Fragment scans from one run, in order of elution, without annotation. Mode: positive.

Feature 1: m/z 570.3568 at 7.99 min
104.106	35
119.078	6
162.944	9
184.072	100
207.099	7
214.975	10
295.335	7
311.102	6
315.994	8
339.288	6
350.029	7
358.027	9
359.254	6
361.129	8
397.118	6
417.128	10
465.204	8
496.306	6
503.239	6
508.324	9
528.449	7
544.793	11
548.507	6
550.911	6
553.774	6
559.157	7
566.464	7
570.351	77

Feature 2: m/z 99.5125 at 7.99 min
78.999	21
79.997	11
88.002	49
90.947	8
96.008	19
97.010	100
98.006	14

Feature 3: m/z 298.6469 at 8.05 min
91.056	22
93.068	22
95.084	22
97.102	20
104.109	20
112.993	26
120.087	23
121.099	20
135.923	22
139.157	34
149.015	26
156.890	23
162.943	37
166.062	20
177.015	22
179.186	20
184.071	65
199.167	25
210.917	19
233.906	20
239.176	23
239.239	20
249.189	27
256.030	27
258.038	32
270.159	23
281.232	25
290.164	100

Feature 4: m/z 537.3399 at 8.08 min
104.107	5
118.960	2
139.011	2
155.069	4
184.074	4
223.065	3
239.089	3
240.103	2
253.252	2
296.923	2
297.084	3
309.109	2
323.145	2
367.337	2
369.758	2
377.841	2
380.260	2
381.211	3
389.009	2
419.751	2
479.263	2
495.345	3
498.492	2
510.499	2
535.326	4
535.367	3
535.822	2
537.341	100

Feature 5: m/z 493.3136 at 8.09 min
86.099	3
104.106	19
125.001	9
145.048	2
157.078	2
163.014	3
184.073	42
185.075	3
191.068	2
258.111	3
306.880	2
313.276	3
425.949	2
433.698	2
460.239	2
478.332	6
483.848	2
491.319	2
493.313	100

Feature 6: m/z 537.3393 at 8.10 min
104.108	10
117.959	3
125.000	3
160.120	3
166.099	3
184.071	5
206.923	3
221.052	3
291.836	4
331.213	3
339.911	4
362.933	3
395.889	3
414.782	4
422.902	4
425.234	3
459.211	4
473.347	4
473.706	3
485.985	4
495.337	4
519.285	3
522.056	3
525.206	3
534.354	5
535.337	7
535.433	3
537.338	100

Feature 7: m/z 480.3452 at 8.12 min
83.081	4
86.095	16
95.084	4
104.107	22
166.062	10
184.074	38
199.994	6
255.999	5
257.197	7
265.148	5
266.943	5
273.268	5
284.166	4
293.231	5
332.878	5
385.246	4
403.440	5
405.026	5
415.354	5
425.344	12
426.303	5
443.324	5
445.335	5
448.871	5
450.768	7
471.781	6
478.329	5
480.350	100

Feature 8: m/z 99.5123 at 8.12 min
77.998	7
79.997	5
83.996	7
85.939	5
87.006	16
88.005	30
89.006	9
96.011	14
97.009	100
97.087	6
98.005	30

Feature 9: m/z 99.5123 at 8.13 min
76.016	8
79.000	12
84.947	12
87.002	7
88.005	60
91.005	8
96.010	17
97.010	100
98.007	27

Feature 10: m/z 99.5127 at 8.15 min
77.998	10
78.996	10
83.994	4
87.003	15
88.005	55
89.004	7
94.029	7
96.010	7
97.009	100
98.008	12

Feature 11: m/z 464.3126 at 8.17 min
81.069	5
83.086	5
138.056	5
155.009	6
184.074	6
193.123	5
197.031	6
198.051	11
199.150	6
239.811	5
284.194	5
292.297	46
293.299	13
294.308	8
310.312	25
316.028	5
323.136	5
329.237	6
360.025	7
397.974	8
411.712	7
412.839	7
415.235	6
445.716	6
446.313	15
449.320	5
462.374	5
464.311	100

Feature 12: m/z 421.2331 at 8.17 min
123.040	4
125.061	4
146.983	21
165.095	4
167.980	4
171.971	6
184.071	9
218.072	4
221.053	8
231.050	4
252.302	4
259.060	5
263.021	4
265.264	4
285.064	5
321.143	25
329.117	5
331.375	6
337.162	4
348.836	4
355.214	6
363.929	6
369.940	7
378.197	4
397.234	4
419.179	28
419.254	4
421.234	100

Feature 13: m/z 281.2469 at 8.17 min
81.069	62
83.088	99
97.100	68
104.107	38
111.119	48
112.992	54
121.104	63
122.108	32
133.099	49
137.095	71
139.005	35
142.986	32
147.117	40
151.152	32
152.904	32
163.149	46
166.134	32
167.141	41
175.149	100
177.164	40
181.161	61
184.082	50
189.151	32
223.173	31
236.888	49
239.242	37
259.891	37
263.238	85

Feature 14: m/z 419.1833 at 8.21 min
85.049	4
146.980	8
155.013	4
161.135	4
163.075	4
163.151	9
177.055	5
181.996	4
184.075	7
228.912	4
232.102	5
243.052	4
262.920	4
263.241	13
301.168	4
319.053	4
321.140	4
344.915	4
345.177	6
357.149	5
363.311	6
371.767	4
376.150	5
378.659	4
380.241	4
387.766	4
406.259	4
419.187	100

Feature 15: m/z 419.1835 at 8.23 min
137.133	69
143.013	65
145.063	67
155.003	69
155.861	80
214.093	90
215.185	65
219.070	78
233.105	73
258.107	71
282.795	74
289.848	67
293.181	76
302.899	86
304.117	74
308.991	69
317.007	84
326.066	94
335.143	67
345.868	100
348.100	73
355.794	76
361.099	71
380.757	76
395.138	69
399.310	71
405.013	96
413.952	63

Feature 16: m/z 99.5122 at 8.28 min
78.999	13
83.997	22
87.003	14
88.004	63
96.010	9
97.009	100
98.005	26

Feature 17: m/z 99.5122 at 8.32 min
77.997	8
78.998	9
87.003	10
88.005	100
88.909	7
88.931	7
96.009	9
97.009	79
98.006	26

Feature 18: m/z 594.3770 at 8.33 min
86.097	9
110.105	9
125.000	10
176.010	6
184.075	100
185.077	7
206.910	6
208.998	6
231.033	8
280.138	5
283.887	6
286.913	6
301.157	7
318.212	7
319.224	6
321.252	7
348.950	6
353.153	9
357.225	6
371.268	9
393.211	6
463.240	7
503.075	5
534.152	6
542.485	8
548.441	6
560.875	6
594.384	59

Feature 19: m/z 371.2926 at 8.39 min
105.071	43
123.113	44
131.087	42
133.109	58
149.134	44
163.152	100
165.968	54
171.112	54
173.131	43
183.113	42
184.956	69
189.129	57
220.218	43
223.818	52
239.187	48
257.194	49
264.838	41
277.881	41
292.831	38
306.896	56
311.231	51
331.309	42
337.188	62
339.255	48
350.151	57
353.160	43
355.289	42
369.315	47

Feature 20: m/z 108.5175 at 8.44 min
85.025	17
86.004	18
87.004	100
88.003	12
91.905	10
95.014	26
96.007	25
97.007	14
99.008	16
106.016	23
106.033	14

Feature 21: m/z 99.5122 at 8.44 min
79.001	26
79.998	25
84.946	8
87.003	49
88.005	100
89.003	20
93.003	11
96.007	34
97.010	78
98.006	15

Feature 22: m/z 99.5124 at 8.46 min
78.998	9
83.067	8
86.998	8
88.006	41
89.001	27
93.000	8
94.000	11
97.010	100
98.009	27

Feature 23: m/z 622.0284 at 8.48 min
184.072	6
185.948	3
212.913	5
225.925	7
241.986	3
245.935	6
253.154	3
269.935	7
270.921	3
285.959	3
289.934	3
290.932	3
310.781	3
311.944	5
312.057	4
323.227	3
351.961	3
362.758	3
393.979	6
416.960	3
428.339	3
456.004	3
540.002	15
558.019	9
580.284	3
583.279	3
619.271	4
622.029	100

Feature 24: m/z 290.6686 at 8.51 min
80.948	9
85.100	8
86.093	7
88.018	8
107.084	12
135.115	11
139.007	21
153.009	15
170.913	16
176.923	11
179.972	6
189.092	11
200.874	8
200.990	10
203.109	18
221.976	18
227.058	15
228.870	14
231.066	14
232.894	5
235.095	5
240.103	100
241.103	14
243.081	8
245.930	20
254.957	10
257.159	22

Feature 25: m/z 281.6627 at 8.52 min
81.070	12
85.030	10
118.920	14
123.083	9
131.001	10
135.115	9
149.138	11
156.889	10
164.932	9
166.030	10
174.903	9
180.953	9
181.025	10
184.073	48
200.857	9
215.891	9
218.874	12
226.896	14
233.947	9
239.854	8
240.039	11
240.099	100
241.879	10
257.128	9
259.896	10
259.980	13
265.261	16
280.114	9

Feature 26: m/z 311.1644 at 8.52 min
95.086	13
97.099	23
124.999	25
141.165	12
145.104	13
156.980	14
161.013	12
162.946	12
175.028	16
176.997	13
181.025	29
181.083	19
182.901	15
183.019	11
184.075	63
186.984	12
191.021	11
210.119	14
237.997	15
240.099	100
245.060	12
260.018	13
272.989	19
273.177	15
275.034	12
282.162	14
299.157	13
305.876	11

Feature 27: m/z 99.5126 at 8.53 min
78.999	42
87.008	15
88.004	58
89.003	7
89.082	8
94.028	8
97.010	100
97.060	6
97.109	7
98.008	30

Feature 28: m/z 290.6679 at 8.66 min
81.065	20
85.100	49
109.062	15
118.924	34
131.000	17
154.942	28
163.135	15
167.008	23
167.023	23
181.226	17
182.024	16
184.073	100
196.930	17
210.916	19
214.930	22
223.997	17
228.973	21
235.075	18
236.973	20
237.992	21
240.035	32
240.098	17
250.942	15
256.002	25
256.034	16
269.163	22
277.035	22
289.154	22

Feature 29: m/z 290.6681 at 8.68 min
95.088	38
104.107	41
112.994	30
122.103	35
123.037	30
124.998	26
139.009	32
141.958	26
166.065	30
167.028	26
169.084	35
170.908	32
184.073	100
190.968	59
199.093	26
226.014	27
226.082	27
231.926	41
233.926	33
234.111	26
242.944	29
243.000	31
246.984	26
250.048	31
258.120	29
267.264	53
272.995	25
274.030	27

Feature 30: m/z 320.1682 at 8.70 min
79.053	26
85.099	27
95.086	24
105.035	26
105.111	30
110.102	27
117.897	28
135.120	30
145.100	32
147.950	30
151.054	27
154.931	36
155.975	25
174.900	30
184.074	73
207.082	29
223.979	26
240.102	100
241.992	31
242.956	26
251.267	27
256.025	52
258.019	30
274.032	27
286.065	31
291.174	70
299.156	30
312.015	25

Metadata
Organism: Homo sapiens
Acquired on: maXis 4G
Preparation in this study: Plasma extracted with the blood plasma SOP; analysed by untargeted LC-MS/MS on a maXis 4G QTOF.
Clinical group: healthy
Material: blood plasma
Project: Nobel twin study blood plasma
Tags: blood, serum, twins, NAFLD, Cirrhosis
